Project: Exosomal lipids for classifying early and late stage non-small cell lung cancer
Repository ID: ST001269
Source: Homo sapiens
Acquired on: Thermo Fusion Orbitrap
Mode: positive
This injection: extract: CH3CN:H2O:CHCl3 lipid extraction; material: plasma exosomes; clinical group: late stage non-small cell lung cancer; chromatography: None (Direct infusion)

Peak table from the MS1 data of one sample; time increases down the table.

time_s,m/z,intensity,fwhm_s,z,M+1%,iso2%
270,422.882,4.0e4,54,-,-,-
270,594.161,3.8e4,43,-,-,-
270,234.134,3.0e4,43,-,-,-
276,537.169,4.0e4,54,-,-,-
276,206.096,3.6e4,75,-,-,-
276,212.149,3.3e4,48,-,-,-
281,788.616,5.1e4,167,-,-,-
281,194.147,5.0e4,156,-,-,-
281,447.904,4.4e4,124,-,-,-
281,429.089,4.4e4,135,-,-,-
281,546.831,3.7e4,48,-,-,-
281,854.584,3.4e4,60,-,-,-
292,806.508,5.8e4,162,-,-,-
292,921.731,5.3e4,146,-,-,-
292,553.459,4.6e4,103,-,-,-
297,1057.916,4.7e4,59,1,86,-
297,262.188,4.4e4,108,-,-,-
297,288.922,3.1e4,38,-,-,-
313,686.200,5.7e4,70,-,-,-
313,739.650,5.0e4,32,-,-,-
313,445.288,4.0e4,114,-,-,-
313,686.418,3.8e4,27,-,-,-
319,282.191,6.6e4,183,-,-,-
319,301.329,6.1e4,172,-,-,-
319,492.884,6.1e4,129,-,-,-
319,1000.788,5.9e4,38,-,-,-
319,217.106,5.8e4,43,-,-,-
319,465.218,5.7e4,54,-,-,-
319,409.312,4.9e4,151,-,-,-
319,490.869,4.7e4,65,-,-,-
319,515.891,4.4e4,129,-,-,-
319,611.767,4.3e4,32,-,-,-
324,459.416,6.4e4,184,-,-,-
324,441.298,5.7e4,173,-,-,-
324,906.760,5.4e4,145,-,-,-
324,721.528,5.1e4,124,-,-,-
324,402.358,4.7e4,81,-,-,-
324,346.295,4.4e4,102,-,-,-
324,432.238,4.2e4,108,-,-,-
324,898.734,4.2e4,86,-,-,-
324,919.715,4.2e4,65,-,-,-
324,295.190,3.9e4,54,-,-,-
330,823.485,6.6e4,172,-,-,-
330,641.149,4.6e4,129,-,-,-
330,290.296,4.2e4,54,-,-,-
330,377.301,4.0e4,102,-,-,-
335,834.754,6.5e4,178,-,-,-
335,438.379,5.2e4,102,-,-,-
335,460.254,5.1e4,92,-,-,-
335,447.117,4.5e4,124,-,-,-
340,651.866,3.6e4,38,-,-,-
346,558.857,6.2e4,135,-,-,-
346,333.146,5.3e4,173,-,-,-
346,372.105,3.4e4,27,-,-,-
351,708.820,5.4e4,129,-,-,-
351,628.859,5.1e4,135,-,-,-
351,573.161,4.3e4,162,-,-,-
357,871.758,4.0e4,141,-,-,-
362,388.128,6.4e4,178,-,-,-
362,217.107,5.9e4,59,-,-,-
362,907.773,5.7e4,162,-,-,-
367,624.236,6.2e4,184,-,-,-
367,217.180,5.1e4,140,-,-,-
373,527.435,6.6e4,172,-,-,-
373,490.426,6.0e4,189,-,-,-
373,533.341,5.8e4,183,-,-,-
373,511.328,5.7e4,178,-,-,-
373,569.433,5.5e4,156,-,-,-
373,448.350,4.6e4,75,-,-,-
373,422.882,3.8e4,59,-,-,-
378,807.573,6.3e4,173,-,-,-
378,469.329,6.0e4,178,-,-,-
378,1215.747,5.9e4,151,-,-,-
378,485.290,5.8e4,183,-,-,-
378,688.551,5.4e4,156,-,-,-
378,655.643,5.2e4,59,-,-,-
383,359.204,6.6e4,178,-,-,-
383,538.162,6.4e4,167,-,-,-
383,540.535,5.9e4,167,-,-,-
383,310.201,5.8e4,162,-,-,-
394,203.073,5.9e4,178,-,-,-
394,346.295,5.3e4,43,-,-,-
394,844.739,5.3e4,86,-,-,-
394,518.369,5.3e4,167,-,-,-
400,692.406,6.5e4,59,-,-,-
400,556.442,6.3e4,184,-,-,-
400,652.500,5.9e4,43,-,-,-
400,824.770,5.7e4,183,-,-,-
405,433.331,6.6e4,178,-,-,-
405,518.317,6.6e4,102,-,-,-
405,282.279,6.4e4,189,-,-,-
405,217.106,6.3e4,43,-,-,-
405,580.494,6.3e4,22,-,-,-
405,352.321,6.0e4,183,-,-,-
405,354.337,5.8e4,113,-,-,-
405,690.618,5.2e4,178,-,-,-
405,275.162,5.1e4,43,-,-,-
410,340.285,6.6e4,43,-,-,-
410,491.410,6.5e4,75,-,-,-
410,243.123,6.5e4,32,-,-,-
